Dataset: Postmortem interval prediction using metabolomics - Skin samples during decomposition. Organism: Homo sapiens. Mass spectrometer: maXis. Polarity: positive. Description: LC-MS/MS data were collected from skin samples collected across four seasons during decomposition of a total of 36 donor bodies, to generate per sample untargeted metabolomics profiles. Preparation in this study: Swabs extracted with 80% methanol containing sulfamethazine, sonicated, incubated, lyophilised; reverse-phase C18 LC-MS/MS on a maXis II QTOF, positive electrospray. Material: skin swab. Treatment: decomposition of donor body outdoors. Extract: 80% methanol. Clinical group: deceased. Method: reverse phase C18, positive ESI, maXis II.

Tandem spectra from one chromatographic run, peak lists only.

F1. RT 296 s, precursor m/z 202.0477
strong (>30%): 202.0499
medium (5-30%): 139.0679 163.0474 186.1269
weak (<5%): 190.0380

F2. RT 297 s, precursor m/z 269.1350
strong (>30%): 99.0866 149.0995 199.0665 210.9010 223.1490 235.9347 251.1200 251.1953 253.1811 259.0670
medium (5-30%): 83.0857

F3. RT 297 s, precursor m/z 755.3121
strong (>30%): 755.3116
medium (5-30%): 105.0649 133.0492 169.0816 335.1657 395.2140 398.1823 455.2029 456.2397 510.2747 514.2413 515.2233 575.2556 635.2577 636.2538 695.2411 695.3033 696.2941 697.2758
weak (<5%): 155.0901 169.0297 221.1025 226.1493 235.1505 254.1384 383.2406 553.2744 576.2339

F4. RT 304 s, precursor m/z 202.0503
strong (>30%): 202.0505
medium (5-30%): 97.0657 151.0015 167.1051
weak (<5%): 146.9877

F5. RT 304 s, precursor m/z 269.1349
strong (>30%): 269.1345
medium (5-30%): 97.0315 99.0456 113.0474 153.0889 155.0898 191.1745 202.9938 212.0745 215.0176 223.1971 229.2214 233.1489 233.1765 247.0466 249.2409 251.1342 251.2109 253.1845 255.1850 256.1076 265.0938
weak (<5%): 155.0309 196.0944 249.0500

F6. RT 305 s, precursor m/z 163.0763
strong (>30%): 105.0342 163.0733
medium (5-30%): 144.8431

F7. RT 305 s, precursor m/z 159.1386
strong (>30%): 159.1405
medium (5-30%): 89.0566 103.0737 114.0952 121.0831 149.1509

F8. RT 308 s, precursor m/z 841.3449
strong (>30%): 781.3051 841.3362
medium (5-30%): 107.0875 167.0907 181.1035 185.0998 193.0839 196.1205 222.1139 237.1523 253.1819 265.1390 279.1745 339.1349 339.1850 377.1977 421.2033 481.2179 541.2507 601.2440 633.3775 661.2946 681.3662 721.2751 721.3145 722.3062 781.1299 782.3328

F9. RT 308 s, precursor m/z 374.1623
strong (>30%): 149.0625 191.0820
medium (5-30%): 91.0614 100.0855 105.0363 109.1066 150.0280 150.0632 152.1017 163.0802 164.8795 169.0329 177.0669 190.9974 195.0686 197.0645 202.0304 203.1364 222.1515 225.1354 233.0811 245.0610 261.1174 296.1585 326.9041 339.2244 357.2318 372.2637

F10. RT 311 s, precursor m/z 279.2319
strong (>30%): 260.1597 279.2285
medium (5-30%): 81.0696 99.0761 109.1016 163.1116 167.1041 170.0108 177.1326 191.0845 191.1488 207.1428 209.1179 228.9843 239.1699 242.1589 245.0408 262.1602

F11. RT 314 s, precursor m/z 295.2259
strong (>30%): 179.1458 277.2076 279.2260 295.2220
medium (5-30%): 79.0541 83.0880 97.0677 105.0752 122.1134 123.0708 151.0873 160.0291 164.1110 165.0990 193.1068 197.1558 207.1783 237.1031 243.2035 261.2112 265.2121 276.1918 278.2249 279.1660 279.1940 280.2330 293.1741 293.2085

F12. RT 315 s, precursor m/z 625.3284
strong (>30%): 118.0811 142.0674 186.9771 223.0963 228.1170 233.0800 235.0955 236.1460 255.0613 265.1552 295.2243 304.1810 313.1417 335.2305 337.1001 337.2201 339.1176 369.1510 437.2099 462.2803 551.2844 609.3044 609.3690 621.9373 621.9991 622.0343 623.0266 623.3416

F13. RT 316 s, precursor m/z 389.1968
strong (>30%): 389.1912
medium (5-30%): 111.0783 111.0877 149.0294 163.0790 172.9253 231.1276 241.0996 304.1184 341.1328 359.0887 365.1705 369.2079 387.2345
weak (<5%): 123.1199 135.0869 163.0542 167.0368 181.1166 190.9628 207.0703 209.0803 233.0710 239.0825 263.2191 274.1463 283.1909 305.0777

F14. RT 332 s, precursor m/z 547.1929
strong (>30%): 337.1053
medium (5-30%): 233.0782 337.0597 338.1045 545.2853 545.3544
weak (<5%): 147.1202 191.0610 233.0315 257.1125 266.1090 319.1711 335.2171 339.1109 349.1770 358.1277 371.1354 379.2314 399.1976 435.3008 493.1342 545.1642

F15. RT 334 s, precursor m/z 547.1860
strong (>30%): 337.1000
medium (5-30%): 233.0779 338.1118 545.1266 545.2874 545.3508
weak (<5%): 168.0918 233.0410 279.2054 427.2078 431.2811 545.2286

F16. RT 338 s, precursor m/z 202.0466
strong (>30%): 202.0476
medium (5-30%): 127.0916 147.1027 167.1000 183.1330
weak (<5%): 92.8661

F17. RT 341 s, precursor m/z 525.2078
strong (>30%): 525.2043
medium (5-30%): 125.0916 157.1211 161.1429 163.1022 197.2033 202.0587 240.1686 247.1673 253.1388 255.2379 261.1060 285.1857 295.2040 295.2220 305.0952 331.0603 333.1989 338.1112 340.1129 355.1835 369.1985 389.1328 409.1173 488.8958 505.3321 507.3299 523.2649

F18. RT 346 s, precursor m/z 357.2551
strong (>30%): 141.1275 163.0701 355.2838 357.2567
medium (5-30%): 127.0641 132.0845 135.1245 162.0383 163.1510 175.1343 175.1509 177.0026 177.0940 179.1847 181.0752 205.1296 225.0559 229.0696 242.1361 245.2256 252.1692 294.2115 321.2017 321.2220 321.2492 323.2354 340.2421 342.1051

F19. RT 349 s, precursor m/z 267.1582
strong (>30%): 98.9836 211.1068 267.1558
medium (5-30%): 136.9745 153.0980 155.0302 156.0663 169.1099 223.2065 223.2447 249.1877 251.1917
weak (<5%): 216.9390

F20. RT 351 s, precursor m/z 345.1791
strong (>30%): 163.0757 345.1749
medium (5-30%): 105.0357 164.0826 215.0418 289.1111 307.2066 343.2003
weak (<5%): 93.0540 124.1172 165.0735 173.1271 207.1022 307.0609 311.1935

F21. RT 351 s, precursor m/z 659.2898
strong (>30%): 345.1797
medium (5-30%): 160.9884 180.0866 337.1043 338.1190 345.0459 345.1083 346.1818 365.1446 371.1657 407.0956 426.2576 639.4397
weak (<5%): 169.1101 197.1264 221.0266 221.2181 231.1256 234.0712 242.1021 285.0594 289.0890 291.1880 315.1942 346.1162 348.1800 503.2985 657.3527

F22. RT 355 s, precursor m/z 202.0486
strong (>30%): 202.0482
medium (5-30%): 87.0350 123.0798 137.1351

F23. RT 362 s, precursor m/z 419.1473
strong (>30%): 163.0759 253.0812 254.0947 417.2256
medium (5-30%): 105.0667 149.0023 149.0620 150.0628 164.0895 171.0508 177.0421 180.0070 189.0839 190.0847 209.0612 217.0418 254.0447 261.1237 285.0454 295.1769 319.1816 337.0908 358.2137 358.2968 383.1229 401.2819 403.2261 417.1396

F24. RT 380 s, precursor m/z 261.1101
strong (>30%): 261.1099
medium (5-30%): 129.0545 163.1111
weak (<5%): 77.9471 136.0473 173.0992 192.8678 217.0029 233.1342 259.0770

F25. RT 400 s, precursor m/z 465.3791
strong (>30%): 133.0886 177.1135 283.1740
medium (5-30%): 87.0390 89.0451 89.0611 97.0897 99.1213 107.0675 113.1010 113.1258 127.1462 133.0373 181.2003 183.2137 221.1432 239.1497 271.2644 283.1314 284.1850 315.2791 316.2793 421.3440 451.3745 463.3024
weak (<5%): 164.1085 176.9970 347.2625

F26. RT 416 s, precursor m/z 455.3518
strong (>30%): 99.1173 119.0895 122.0996 155.1129 173.1040 199.1405 203.1016 205.1106 205.1472 207.1773 210.0569 217.1702 237.1775 239.1758 244.1555 251.1305 265.1811 271.0295 272.0796 289.2131 327.1206 328.1506 353.2630 396.3039 436.3325 436.3667 453.2697 453.3307

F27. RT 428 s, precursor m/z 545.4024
strong (>30%): 545.4031
medium (5-30%): 101.1035 117.0904 125.0921 167.0948 175.1106 186.1265 193.1196 211.0582 267.0511 267.1187 289.2639 337.1035 429.2866 543.3873
weak (<5%): 95.0813 202.1475 233.0866 268.1238 313.1966 337.0454 338.0429 378.0493 393.3460 407.2077 527.3542 528.4034 543.3466

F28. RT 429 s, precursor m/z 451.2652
strong (>30%): 435.3651 451.2606
medium (5-30%): 133.0863 197.2237 239.1490 395.2060 436.3711
weak (<5%): 87.0472 89.0466 142.1208 166.0404 182.0547 183.2055 195.1254 203.1680 230.1526 241.1589 252.2177 258.1922 367.3282 398.2663 407.3541 421.3389 431.3545 432.3490 434.3627 435.2948 449.2802

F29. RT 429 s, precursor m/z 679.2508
strong (>30%): 337.1027 365.1323
medium (5-30%): 338.1084 366.1373 677.2125 677.4103 677.4777
weak (<5%): 163.0830 365.0187 366.0735 367.1388 521.3377

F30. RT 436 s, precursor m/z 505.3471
strong (>30%): 505.3497
medium (5-30%): 91.0588 102.0516 143.1075 157.1054 189.1122 219.1097 230.1023 237.1590 259.1590 263.2380 382.1758 465.3585 502.3603 503.3799
weak (<5%): 99.0814 127.1117 239.1424 240.9836 241.1800 261.0711 265.0385 294.1310 320.0798 337.1476 403.3093 455.3510 458.3085
